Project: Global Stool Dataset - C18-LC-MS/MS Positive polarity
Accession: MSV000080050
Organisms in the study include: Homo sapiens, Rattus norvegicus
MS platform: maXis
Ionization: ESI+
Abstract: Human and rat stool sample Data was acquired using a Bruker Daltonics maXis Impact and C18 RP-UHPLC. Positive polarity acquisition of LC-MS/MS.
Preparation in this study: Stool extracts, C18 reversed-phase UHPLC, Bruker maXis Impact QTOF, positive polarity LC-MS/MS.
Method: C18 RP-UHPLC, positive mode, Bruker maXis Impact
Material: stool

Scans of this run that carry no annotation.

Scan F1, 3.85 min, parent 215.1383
M/Z          int
199.086      100
189.102      15
184.061      14
174.071      12
172.077      28
155.056      14
134.052      11
133.051      17
131.054      10
120.044      26

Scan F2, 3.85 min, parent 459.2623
M/Z          int
229.152      13
217.136      32
216.138      14
215.138      100
203.096      8
172.115      16
169.135      8
159.077      9
136.076      11
104.053      9

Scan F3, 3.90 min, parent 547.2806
M/Z          int
454.303      17
279.097      26
261.124      24
251.102      15
244.165      62
233.126      24
233.091      18
177.112      16
147.112      13
136.075      100

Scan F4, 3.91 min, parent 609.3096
M/Z          int
609.307      100
395.263      12
313.145      9
297.199      11
296.197      44
227.105      9
213.123      44
197.127      27
169.133      13
129.101      13

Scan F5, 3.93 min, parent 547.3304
M/Z          int
454.304      15
279.095      21
261.123      19
251.099      16
244.165      33
233.129      32
136.075      100
133.084      21
129.104      13
119.050      15

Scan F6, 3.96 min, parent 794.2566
M/Z          int
794.257      100
777.236      16
766.261      15
695.184      23
667.203      15
609.171      14
509.114      27
439.104      14
394.079      20
302.113      13

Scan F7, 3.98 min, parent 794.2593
M/Z          int
794.261      100
766.262      29
609.183      19
509.109      33
454.142      24
409.124      19
274.120      20
215.134      20
185.113      19
132.081      25

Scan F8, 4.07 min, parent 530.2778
M/Z          int
349.084      33
309.119      26
221.093      28
215.080      32
186.124      31
175.087      42
174.130      27
173.128      100
160.041      68
129.102      42

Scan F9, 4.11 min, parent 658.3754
M/Z          int
496.273      44
428.215      96
411.181      55
357.177      54
299.171      80
244.094      93
216.098      38
215.137      37
185.128      100
157.132      74

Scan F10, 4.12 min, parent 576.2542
M/Z          int
314.172      25
229.155      28
215.132      41
213.087      27
187.143      100
175.118      41
159.092      41
142.125      27
136.074      25
130.063      25

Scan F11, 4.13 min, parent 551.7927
M/Z          int
356.147      34
284.126      59
229.118      64
227.106      52
211.144      69
183.147      59
183.110      69
159.093      47
155.081      29
129.100      100

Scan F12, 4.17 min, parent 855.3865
M/Z          int
506.254      11
485.200      8
351.146      8
350.135      27
344.200      16
343.197      100
226.118      23
168.063      13
136.073      8
120.080      25

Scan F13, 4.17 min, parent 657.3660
M/Z          int
657.367      100
655.361      2
428.217      2
332.147      3
299.173      2
190.110      2
177.058      2
157.131      3
133.085      2
120.077      2

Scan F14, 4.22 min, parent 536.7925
M/Z          int
529.288      40
362.115      100
344.106      34
343.188      58
241.141      40
240.133      42
211.108      45
159.090      88
136.075      35
132.102      63

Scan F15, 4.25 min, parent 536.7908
M/Z          int
363.119      43
362.115      100
344.102      81
332.137      49
314.132      27
287.114      25
271.086      28
161.104      26
159.091      34
116.071      35

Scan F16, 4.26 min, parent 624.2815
M/Z          int
622.029      100
558.018      6
540.004      16
477.987      6
475.990      5
455.987      6
393.968      6

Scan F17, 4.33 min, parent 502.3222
M/Z          int
316.125      38
258.144      38
245.189      32
241.136      35
240.134      91
201.121      26
188.070      58
173.127      27
171.111      60
143.117      100

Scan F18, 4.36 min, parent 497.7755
M/Z          int
411.186      59
322.210      31
282.142      27
243.134      37
234.113      29
199.179      44
177.054      100
132.101      31
126.054      25
102.055      23

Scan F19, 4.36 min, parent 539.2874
M/Z          int
344.104      30
332.142      32
245.130      42
218.140      33
217.137      100
189.067      28
169.133      40
160.043      25
156.076      28
130.069      30

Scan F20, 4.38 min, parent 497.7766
M/Z          int
411.188      30
314.132      45
282.144      36
243.132      40
234.111      46
199.180      64
197.130      34
195.111      45
177.053      100
132.101      58

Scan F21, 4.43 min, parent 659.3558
M/Z          int
376.223      17
333.138      14
268.129      12
246.108      25
229.154      100
228.098      43
226.154      29
175.070      17
159.077      12
157.060      21

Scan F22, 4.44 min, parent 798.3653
M/Z          int
594.276      21
432.216      21
431.211      100
334.161      12
300.117      21
247.131      13
229.154      16
205.095      18
185.090      19
136.076      42

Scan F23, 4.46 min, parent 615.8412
M/Z          int
493.287      15
305.092      24
304.090      35
303.087      30
246.109      19
229.154      100
226.154      45
159.076      35
131.081      22
129.102      16

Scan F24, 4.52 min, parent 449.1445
M/Z          int
430.331      44
363.056      52
303.050      29
274.075      29
273.077      100
271.060      32
245.047      28
185.131      33
153.017      64
145.049      30

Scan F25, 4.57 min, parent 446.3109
M/Z          int
446.310      72
315.146      18
273.074      21
272.061      24
271.060      100
187.108      25
177.132      16
156.075      19
143.068      18
125.059      24

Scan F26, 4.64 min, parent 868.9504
M/Z          int
616.303      15
615.805      48
615.305      50
566.786      13
507.301      13
360.227      66
248.148      23
247.144      100
219.149      34
129.101      17

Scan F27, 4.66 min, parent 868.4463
M/Z          int
635.828      11
615.802      27
615.300      39
360.224      47
357.222      15
274.100      14
247.143      66
233.164      12
219.147      23
187.107      100

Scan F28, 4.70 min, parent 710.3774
M/Z          int
457.734      23
457.231      25
360.225      39
261.158      13
248.145      14
247.143      100
233.164      29
220.153      21
219.148      52
120.080      29

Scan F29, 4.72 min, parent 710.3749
M/Z          int
557.214      20
458.232      18
457.234      34
360.227      55
248.148      33
247.142      100
233.163      19
220.150      19
219.147      97
120.080      19

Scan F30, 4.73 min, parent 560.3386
M/Z          int
511.178      13
300.192      15
261.159      16
233.162      48
188.110      18
187.106      100
177.052      25
120.080      43
110.068      14
104.052      14

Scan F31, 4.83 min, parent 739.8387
M/Z          int
448.186      6
430.169      7
319.133      14
318.129      100
300.126      7
221.075      21
185.090      16
159.094      6
157.097      20
120.081      9

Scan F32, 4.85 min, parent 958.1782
M/Z          int
958.182      28
929.888      21
475.177      22
237.124      29
229.153      47
189.124      34
187.144      100
171.116      25
143.118      22
116.070      72

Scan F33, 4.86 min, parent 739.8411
M/Z          int
643.272      21
475.163      21
371.099      21
319.127      25
318.129      100
221.078      25
186.095      21
185.089      21
157.096      29
136.074      28

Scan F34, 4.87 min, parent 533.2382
M/Z          int
522.300      38
359.111      34
285.081      24
263.140      24
221.127      100
215.067      28
193.116      24
170.065      28
159.091      50
120.081      31

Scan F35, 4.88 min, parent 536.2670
M/Z          int
523.305      19
522.303      25
359.114      15
253.135      11
222.132      13
221.128      100
211.117      13
176.106      18
159.091      32
120.080      28

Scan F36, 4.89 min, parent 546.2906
M/Z          int
426.201      18
318.178      17
301.154      31
274.123      35
229.118      20
226.147      14
160.092      14
160.043      14
159.091      100
132.079      16

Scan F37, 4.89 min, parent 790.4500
M/Z          int
624.369      61
563.270      42
449.239      97
380.193      100
313.199      47
284.160      53
281.123      57
224.101      38
187.143      53
167.080      39

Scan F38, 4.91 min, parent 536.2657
M/Z          int
522.304      44
403.683      22
360.126      21
299.140      20
228.145      20
221.127      100
188.068      19
173.090      25
159.091      62
120.080      59

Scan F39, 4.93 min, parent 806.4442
M/Z          int
447.222      10
360.228      17
301.160      20
300.154      100
248.150      8
247.143      21
245.128      9
219.147      10
203.101      19
195.113      7

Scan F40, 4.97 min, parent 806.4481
M/Z          int
507.297      7
447.222      13
360.227      20
300.156      100
248.150      7
247.145      33
245.128      12
219.152      14
203.103      19
126.056      7

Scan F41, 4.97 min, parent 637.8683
M/Z          int
387.205      15
326.242      23
312.228      18
284.143      19
263.139      14
227.176      100
199.181      59
199.145      17
171.148      28
136.074      19

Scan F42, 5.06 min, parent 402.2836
M/Z          int
402.284      100
387.157      10
386.152      31
229.085      21
223.169      10
205.156      17
195.172      17
157.047      11
144.102      13
113.098      12

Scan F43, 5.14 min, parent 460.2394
M/Z          int
288.155      19
203.069      28
201.121      23
171.061      34
170.060      60
159.090      100
142.066      15
132.080      31
130.065      30
129.102      19

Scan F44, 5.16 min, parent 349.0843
M/Z          int
349.085      22
333.142      14
332.139      78
331.072      13
314.129      100
271.065      21
231.057      42
160.042      39
114.037      24
107.049      17

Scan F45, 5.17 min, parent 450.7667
M/Z          int
369.259      9
301.155      17
239.149      24
215.102      12
188.111      11
187.107      100
185.164      19
159.091      18
142.086      42
127.086      12

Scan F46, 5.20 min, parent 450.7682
M/Z          int
344.166      11
301.151      15
298.164      11
239.149      18
215.102      14
187.107      100
169.099      16
159.091      21
142.086      44
130.064      10

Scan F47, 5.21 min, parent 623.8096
M/Z          int
622.029      100
558.018      5
540.003      15
477.989      5
299.138      8

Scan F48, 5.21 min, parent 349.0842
M/Z          int
333.140      20
332.139      100
329.115      12
315.135      23
314.130      86
255.044      13
231.054      47
160.042      41
114.037      25
107.049      19

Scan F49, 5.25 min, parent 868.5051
M/Z          int
868.506      100

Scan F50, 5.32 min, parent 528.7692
M/Z          int
528.772      100
520.262      17
519.760      16
457.210      15
416.345      13
356.184      12
296.207      13
273.223      12
255.211      19
159.116      18

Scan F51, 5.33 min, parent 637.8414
M/Z          int
355.160      22
333.156      22
230.157      15
229.154      100
226.117      32
213.157      13
209.092      10
186.085      19
185.164      13
120.080      15

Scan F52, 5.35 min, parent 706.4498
M/Z          int
706.450      100
584.143      7
583.144      41
460.118      8
299.138      6
270.126      6
232.056      12
173.129      6
124.040      9
106.029      37

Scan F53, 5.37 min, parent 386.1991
M/Z          int
369.138      31
332.142      50
315.133      36
314.124      46
257.080      100
231.055      35
227.069      41
160.043      46
131.085      24
122.059      30

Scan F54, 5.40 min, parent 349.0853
M/Z          int
349.085      15
333.143      14
332.140      81
315.132      18
314.130      100
271.075      19
231.056      46
160.042      69
114.037      41
107.049      18

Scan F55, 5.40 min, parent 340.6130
M/Z          int
333.139      23
332.140      100
315.134      21
314.129      99
271.075      21
232.058      17
231.055      58
160.042      46
114.037      60
107.049      23

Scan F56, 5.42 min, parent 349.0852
M/Z          int
349.085      14
333.142      14
332.140      78
315.132      16
314.130      100
271.075      22
231.056      40
160.042      64
114.037      43
107.049      18

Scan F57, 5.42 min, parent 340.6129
M/Z          int
333.141      15
332.139      84
315.135      14
314.129      100
272.082      17
271.075      28
231.056      73
160.043      38
114.037      49
107.049      22

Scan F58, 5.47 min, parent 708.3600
M/Z          int
299.139      32
287.139      20
278.113      16
233.092      44
217.133      15
215.139      33
185.130      45
157.133      54
136.075      100
106.027      29

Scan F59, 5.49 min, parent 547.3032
M/Z          int
547.303      100
470.212      26
412.281      25
349.081      25
337.255      34
299.141      25
205.157      25
201.074      29
158.083      24
121.100      57

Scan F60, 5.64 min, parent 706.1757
M/Z          int
706.177      52
586.296      20
585.153      21
584.140      53
583.143      100
460.112      18
299.136      17
229.059      28
124.040      41
106.028      89

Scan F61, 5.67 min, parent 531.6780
M/Z          int
353.229      66
349.086      44
333.142      32
332.138      100
314.129      33
217.059      20
198.082      19
197.081      48
160.043      95
114.037      21

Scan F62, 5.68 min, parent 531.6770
M/Z          int
521.180      22
503.171      27
354.230      26
353.227      62
349.086      40
332.139      100
314.128      51
271.112      23
197.080      37
160.042      96

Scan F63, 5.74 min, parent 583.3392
M/Z          int
583.344      100
503.179      25
299.141      25
287.136      51
267.131      24
173.130      32
169.080      24
144.104      33
122.024      37
121.103      24

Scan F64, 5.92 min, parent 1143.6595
M/Z          int
467.318      29
466.315      100
462.264      27
449.307      17
448.304      59
431.298      25
430.294      82
413.286      23
412.284      79
337.252      14

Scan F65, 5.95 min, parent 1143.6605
M/Z          int
467.317      39
466.316      100
462.265      29
449.308      16
448.303      48
431.299      24
430.295      97
413.286      23
412.284      81
337.253      16

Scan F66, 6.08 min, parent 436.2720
M/Z          int
297.239      21
297.124      21
295.222      31
279.232      100
191.141      28
159.117      26
149.097      24
139.108      31
129.074      25
121.101      21

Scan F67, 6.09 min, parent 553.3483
M/Z          int
536.242      63
481.305      43
395.271      32
394.273      32
366.276      32
337.252      100
319.242      63
197.080      30
161.135      31
114.054      43

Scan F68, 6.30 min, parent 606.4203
M/Z          int
606.421      100
588.411      3
414.298      7
339.266      8
321.255      4
269.133      3
175.119      12
161.133      4
158.091      8
145.104      3

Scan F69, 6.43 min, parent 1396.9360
M/Z          int
932.629      10
931.624      15
467.319      25
466.317      100
449.309      12
448.306      44
431.298      18
430.295      65
413.288      15
412.285      50

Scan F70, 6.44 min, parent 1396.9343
M/Z          int
932.629      12
931.625      16
467.319      31
466.317      100
449.308      15
448.306      44
431.298      22
430.295      77
413.287      15
412.285      66

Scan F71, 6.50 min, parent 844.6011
M/Z          int
412.282      5
380.298      25
379.293      100
362.284      14
361.283      46
344.257      9

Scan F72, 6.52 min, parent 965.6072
M/Z          int
467.315      13
466.313      39
464.279      26
449.306      9
448.302      33
431.295      21
430.292      79
413.285      30
412.282      100
337.250      22

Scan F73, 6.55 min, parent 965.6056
M/Z          int
467.315      10
466.312      34
464.280      20
449.305      9
448.302      27
431.295      19
430.292      67
413.284      28
412.281      100
337.250      20

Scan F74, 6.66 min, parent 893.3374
M/Z          int
893.331      9
476.166      35
475.164      100
457.156      11
432.185      10
431.175      36
413.170      8
339.268      8
300.142      18
299.135      77

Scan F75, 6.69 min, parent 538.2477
M/Z          int
538.246      100
520.242      19
503.227      15
502.232      16
299.140      12
197.134      11
162.115      10
145.100      15
133.087      16
102.063      13

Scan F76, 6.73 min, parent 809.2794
M/Z          int
809.280      48
633.247      9
587.179      6
411.148      17
317.104      9
301.117      12
300.138      11
299.136      100
255.112      8
205.095      11

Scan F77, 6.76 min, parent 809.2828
M/Z          int
809.282      70
411.152      11
327.132      11
317.110      14
301.116      13
300.140      25
299.136      100
299.101      12
229.126      10
190.087      10

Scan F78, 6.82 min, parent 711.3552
M/Z          int
567.249      49
299.135      69
279.092      44
259.091      53
253.127      69
235.118      40
216.094      45
215.138      41
187.142      100
156.076      49

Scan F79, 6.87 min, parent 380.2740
M/Z          int
380.275      100
364.298      63
363.293      63
347.276      26
346.274      69
247.210      25
217.040      27
175.116      33
151.076      34
135.079      36

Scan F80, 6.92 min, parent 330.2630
M/Z          int
298.131      62
268.119      100
245.111      41
239.114      18
238.110      97
229.106      18
209.106      25
208.099      81
201.092      19
144.101      24

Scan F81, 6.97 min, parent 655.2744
M/Z          int
655.274      100
205.122      13
204.083      15
177.115      13
168.067      12
165.091      44
138.051      12
133.086      18
124.080      12
102.066      17

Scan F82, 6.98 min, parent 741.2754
M/Z          int
741.275      100
724.268      18
565.316      21
565.238      24
456.155      17
297.122      20
253.139      18
177.111      35
133.086      20
102.069      27

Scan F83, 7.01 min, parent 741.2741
M/Z          int
741.273      100
723.257      16
583.259      16
566.247      15
523.235      28
299.138      13
297.122      41
279.113      19
255.208      12
155.097      12

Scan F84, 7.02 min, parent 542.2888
M/Z          int
483.213      11
381.178      5
339.172      11
163.115      13
162.112      100

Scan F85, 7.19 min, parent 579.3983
M/Z          int
538.252      11
395.280      14
394.272      24
338.255      10
337.252      26
319.239      16
299.136      8
297.122      100
295.241      10
114.055      8

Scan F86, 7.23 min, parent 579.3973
M/Z          int
488.272      11
414.295      27
395.280      13
394.275      22
337.251      20
319.243      15
299.133      21
297.124      100
269.126      14
128.067      11

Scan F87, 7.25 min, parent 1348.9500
M/Z          int
900.637      6
899.636      12
451.325      14
450.322      54
433.314      27
432.312      100
416.306      4
415.304      30
414.302      95

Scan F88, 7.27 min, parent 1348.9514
M/Z          int
900.639      5
899.635      8
451.325      13
450.322      47
433.314      23
432.312      100
416.307      4
415.304      27
414.302      99

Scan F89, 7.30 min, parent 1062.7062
M/Z          int
450.319      15
433.313      15
432.309      40
419.350      22
415.303      25
414.299      100
402.344      14
401.340      48
384.332      12
383.330      50

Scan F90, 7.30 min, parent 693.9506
M/Z          int
524.288      14
507.281      17
506.278      66
489.267      36
488.267      100
472.302      13
415.303      41
414.299      89
339.267      26
321.256      14

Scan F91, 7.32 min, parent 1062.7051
M/Z          int
577.366      16
450.322      13
433.314      12
432.310      61
419.349      14
415.302      29
414.300      100
401.339      49
384.332      13
383.329      57

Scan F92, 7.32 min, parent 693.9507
M/Z          int
524.290      14
507.278      14
506.276      62
489.268      24
488.267      100
432.308      12
415.304      41
414.299      98
340.271      12
339.269      26

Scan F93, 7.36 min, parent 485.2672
M/Z          int
427.196      7
426.193      13
324.160      4
163.117      15
162.112      100

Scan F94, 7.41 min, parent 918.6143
M/Z          int
488.263      6
473.306      21
472.303      100
450.319      8
433.313      7
432.310      19
415.301      15
414.299      47
339.269      5

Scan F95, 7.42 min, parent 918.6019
M/Z          int
506.275      6
488.268      5
473.306      14
472.303      100
450.316      8
433.313      6
432.310      22
416.301      4
415.303      12
414.299      42

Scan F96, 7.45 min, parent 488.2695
M/Z          int
428.189      6
427.199      7
426.196      17
408.267      7
324.167      8
236.237      12
193.106      7
163.113      17
162.112      100
103.041      8

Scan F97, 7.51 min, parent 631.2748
M/Z          int
559.365      6
459.340      6
457.328      6
401.341      9
346.148      23
345.144      100
321.261      6
299.136      14
158.113      6
138.051      6

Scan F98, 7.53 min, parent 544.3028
M/Z          int
486.234      8
485.231      13
383.184      6
341.191      6
321.897      5
299.138      7
259.168      6
163.115      17
162.112      100
103.036      7

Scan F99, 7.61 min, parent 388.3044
M/Z          int
388.306      100
313.149      20
311.214      18
299.185      14
253.097      16
162.115      30
149.133      13
146.053      17
145.049      15
144.101      21

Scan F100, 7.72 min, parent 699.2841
M/Z          int
699.285      100
564.264      12
563.263      27
562.256      23
537.170      4
503.248      6
333.134      5
332.139      6
300.145      5
137.026      9

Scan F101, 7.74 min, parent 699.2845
M/Z          int
699.284      100
696.222      3
565.272      2
564.265      3
563.333      2
563.262      22
562.257      24
503.239      2
299.136      5
137.025      6

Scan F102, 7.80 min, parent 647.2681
M/Z          int
647.265      21
472.291      13
471.285      13
470.286      55
327.134      16
301.119      14
300.140      13
299.138      100
255.210      17
205.100      14

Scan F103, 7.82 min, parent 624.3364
M/Z          int
622.029      100
558.014      5
540.004      17
477.985      8
475.992      5
448.307      8
373.273      9
312.252      5
177.091      12
137.060      9

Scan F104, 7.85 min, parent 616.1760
M/Z          int
616.177      100
614.184      7
558.170      13
557.162      41
539.996      3
498.145      4
299.137      14
254.138      4
253.138      4
217.029      4

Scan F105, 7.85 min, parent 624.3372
M/Z          int
622.028      100
558.016      4
540.005      19
477.988      5
455.987      5
415.973      5
393.971      5
312.251      4
177.091      6

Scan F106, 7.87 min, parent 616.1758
M/Z          int
616.176      100
614.176      8
559.160      6
558.166      18
557.161      45
556.172      2
555.163      5
499.149      3
498.147      4
299.138      8

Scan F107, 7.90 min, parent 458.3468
M/Z          int
458.346      100
354.266      23
353.267      20
315.256      22
299.132      18
297.244      16
163.151      17
157.126      17
144.102      28
131.086      20

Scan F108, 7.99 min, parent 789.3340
M/Z          int
639.171      10
476.172      20
475.170      29
457.162      12
438.202      10
437.189      11
370.295      12
328.170      26
327.170      100
299.137      33

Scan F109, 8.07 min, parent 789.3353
M/Z          int
789.339      20
476.176      12
475.173      38
437.192      18
328.174      26
327.171      100
300.134      10
299.136      26
241.133      15
129.101      12

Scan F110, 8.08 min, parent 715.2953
M/Z          int
539.266      5
476.167      5
475.169      15
431.181      21
300.142      22
299.139      100
287.136      6
254.138      18
253.133      35
241.130      6

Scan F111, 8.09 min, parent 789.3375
M/Z          int
583.246      12
476.172      24
475.170      59
457.161      28
329.170      22
328.172      46
327.168      100
241.134      15
127.032      12
120.148      13

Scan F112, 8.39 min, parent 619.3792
M/Z          int
619.384      16
558.017      25
540.004      100
477.990      39
475.992      23
443.349      15
415.977      22
413.973      20
393.970      18
165.090      38

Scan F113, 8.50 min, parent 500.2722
M/Z          int
361.275      11
337.202      9
306.277      9
270.907      8
266.284      11
197.018      9
196.008      10
195.002      100
146.082      10
95.085       13

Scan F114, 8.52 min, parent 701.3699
M/Z          int
701.370      100
699.345      11
540.314      10
539.332      15
393.268      11
362.266      43
347.060      11
299.135      12
297.120      20
187.148      10

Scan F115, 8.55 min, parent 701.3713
M/Z          int
701.368      100
583.256      24
540.332      28
539.319      31
510.282      26
393.252      20
363.264      20
362.264      98
353.175      20
297.122      96

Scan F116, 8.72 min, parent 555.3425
M/Z          int
555.349      22
377.258      20
360.335      23
339.275      18
201.050      18
165.089      22
163.147      17
125.043      29
124.039      100
107.089      17

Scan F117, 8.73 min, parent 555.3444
M/Z          int
537.328      16
401.108      20
373.105      18
360.324      61
347.125      26
339.268      31
337.189      18
255.069      19
177.130      27
124.039      100

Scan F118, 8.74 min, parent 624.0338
M/Z          int
622.031      100
558.019      6
540.009      10
477.989      7
413.976      6
165.091      14
